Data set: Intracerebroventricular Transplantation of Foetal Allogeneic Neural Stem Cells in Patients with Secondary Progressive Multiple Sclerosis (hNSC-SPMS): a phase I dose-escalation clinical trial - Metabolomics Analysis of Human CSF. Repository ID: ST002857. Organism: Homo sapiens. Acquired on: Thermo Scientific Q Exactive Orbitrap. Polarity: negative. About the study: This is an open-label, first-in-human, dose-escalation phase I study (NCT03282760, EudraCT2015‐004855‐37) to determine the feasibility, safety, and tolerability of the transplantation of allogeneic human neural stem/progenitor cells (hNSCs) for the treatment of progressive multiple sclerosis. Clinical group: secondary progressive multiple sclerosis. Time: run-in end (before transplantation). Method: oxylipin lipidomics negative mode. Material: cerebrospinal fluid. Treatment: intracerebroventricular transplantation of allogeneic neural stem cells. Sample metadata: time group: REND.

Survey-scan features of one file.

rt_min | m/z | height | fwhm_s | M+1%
5.80 | 731.0668 | 2.5e5 | 5 | 59
5.80 | 734.0956 | 1.7e5 | 2 | 67
5.80 | 490.9972 | 1.4e5 | 3 | 47
5.80 | 756.1146 | 7.2e4 | 2 | -
5.80 | 757.1144 | 6.5e4 | 2 | -
5.80 | 758.1140 | 5.7e4 | 2 | 74
5.80 | 282.9948 | 4.2e4 | 2 | -
5.80 | 761.1314 | 3.1e4 | 2 | -
5.80 | 755.1325 | 2.8e4 | 2 | -
5.80 | 656.0682 | 2.0e4 | 6 | -
5.81 | 669.1200 | 2.2e5 | 3 | 57
5.81 | 255.2329 | 1.0e5 | 3 | 21
5.81 | 447.0643 | 7.8e4 | 4 | 40
5.81 | 519.1035 | 2.1e5 | 5 | 47
5.81 | 357.0139 | 5.6e4 | 4 | -
5.82 | 667.1417 | 7.6e4 | 3 | 68
5.82 | 685.1518 | 6.3e4 | 2 | -
5.82 | 721.1274 | 4.9e4 | 1 | 69
5.82 | 686.1524 | 4.5e4 | 2 | -
5.82 | 687.1497 | 3.9e4 | 5 | -
5.83 | 716.1270 | 9.2e4 | 3 | -
5.83 | 797.1267 | 7.9e4 | 3 | 70
5.83 | 731.1213 | 3.5e4 | 2 | -
5.83 | 715.1263 | 1.2e5 | 3 | -
5.83 | 625.1485 | 8.3e4 | 2 | 62
5.83 | 793.1696 | 7.9e4 | 2 | 78
5.83 | 579.0698 | 6.4e4 | 3 | 53
5.83 | 761.1520 | 5.4e4 | 2 | 64
5.85 | 685.1156 | 1.0e5 | 4 | 61
5.85 | 379.2686 | 3.7e4 | 12 | -
5.86 | 653.0864 | 5.2e4 | 5 | 58
5.86 | 658.1586 | 3.5e4 | 62 | -
5.88 | 196.0720 | 1.9e4 | 2 | -
5.88 | 779.1163 | 8.0e4 | 4 | 71
5.88 | 297.2435 | 2.0e4 | 3 | -
5.89 | 773.2053 | 3.8e4 | 2 | -
5.89 | 369.3010 | 2.8e4 | 2 | -
5.90 | 639.1281 | 1.7e5 | 2 | 50
5.90 | 719.1496 | 1.5e5 | 2 | 59
5.90 | 746.1691 | 3.2e4 | 2 | -
5.90 | 220.0723 | 2.1e4 | 6 | -
5.90 | 224.0312 | 6.4e4 | 3 | -
5.90 | 214.0617 | 2.0e4 | 5 | -
5.91 | 397.3323 | 3.3e4 | 3 | -
5.93 | 449.3124 | 4.9e4 | 9 | 33
5.95 | 202.1079 | 2.0e4 | 11 | -
5.95 | 157.0860 | 1.9e4 | 7 | -
5.96 | 491.3594 | 6.7e4 | 9 | 40
5.96 | 767.5319 | 4.5e4 | 2 | -
5.96 | 741.5166 | 3.3e4 | 2 | -
5.96 | 326.1878 | 2.8e4 | 14 | -
5.96 | 425.3635 | 2.5e4 | 2 | -
5.97 | 159.0402 | 2.5e4 | 12 | -
5.97 | 205.0613 | 2.1e4 | 14 | -
5.98 | 781.5476 | 4.1e4 | 3 | 51
5.99 | 795.5635 | 4.6e4 | 3 | -
5.99 | 473.3999 | 4.4e4 | 2 | -
5.99 | 186.0413 | 1.9e4 | 6 | -
5.99 | 769.5475 | 3.6e4 | 2 | -
5.99 | 115.0136 | 2.7e4 | 51 | -
6.00 | 225.1604 | 2.1e4 | 12 | -
6.01 | 196.0720 | 2.2e4 | 17 | -
6.01 | 214.1084 | 1.9e4 | 4 | -
6.01 | 136.0756 | 1.9e4 | 6 | -
6.03 | 212.1035 | 2.1e4 | 3 | -
6.04 | 170.1177 | 1.9e4 | 5 | -
6.05 | 201.0663 | 2.1e4 | 8 | -
6.06 | 233.1292 | 2.0e4 | 10 | -
6.07 | 211.0729 | 2.0e4 | 5 | -
6.09 | 159.0404 | 2.4e4 | 4 | -
6.09 | 272.1506 | 2.1e4 | 24 | -
6.09 | 108.0078 | 2.0e4 | 13 | -
6.10 | 151.0613 | 2.9e4 | 39 | -
6.10 | 141.0296 | 2.3e4 | 24 | -
6.10 | 252.1353 | 2.0e4 | 8 | -
6.10 | 745.1386 | 2.0e4 | 2 | -
6.10 | 215.0570 | 1.9e4 | 4 | -
6.10 | 265.1558 | 2.1e4 | 7 | -
6.10 | 224.1036 | 2.0e4 | 19 | -
6.11 | 186.0414 | 2.2e4 | 7 | -
6.12 | 154.0275 | 2.2e4 | 12 | -
6.12 | 117.0081 | 2.4e4 | 12 | -
6.12 | 226.1193 | 2.3e4 | 14 | -
6.12 | 222.0780 | 2.0e4 | 10 | -
6.12 | 174.0412 | 2.0e4 | 6 | -
6.12 | 169.0147 | 1.9e4 | 2 | -
6.13 | 129.0320 | 5.1e4 | 19 | -
6.13 | 128.0116 | 2.1e4 | 6 | -
6.13 | 172.0382 | 2.0e4 | 3 | -
6.14 | 229.0728 | 2.1e4 | 13 | -
6.14 | 120.0079 | 2.1e4 | 25 | -
6.15 | 201.0663 | 2.2e4 | 8 | -
6.15 | 156.0194 | 2.1e4 | 15 | -
6.15 | 189.0411 | 2.0e4 | 3 | -
6.16 | 618.4775 | 6.3e4 | 4 | 35
6.16 | 170.1177 | 2.1e4 | 12 | -
6.16 | 235.1448 | 2.0e4 | 6 | -
6.16 | 278.1510 | 2.0e4 | 7 | -
6.17 | 224.1287 | 2.8e4 | 50 | -
6.17 | 150.0742 | 2.4e4 | 21 | -
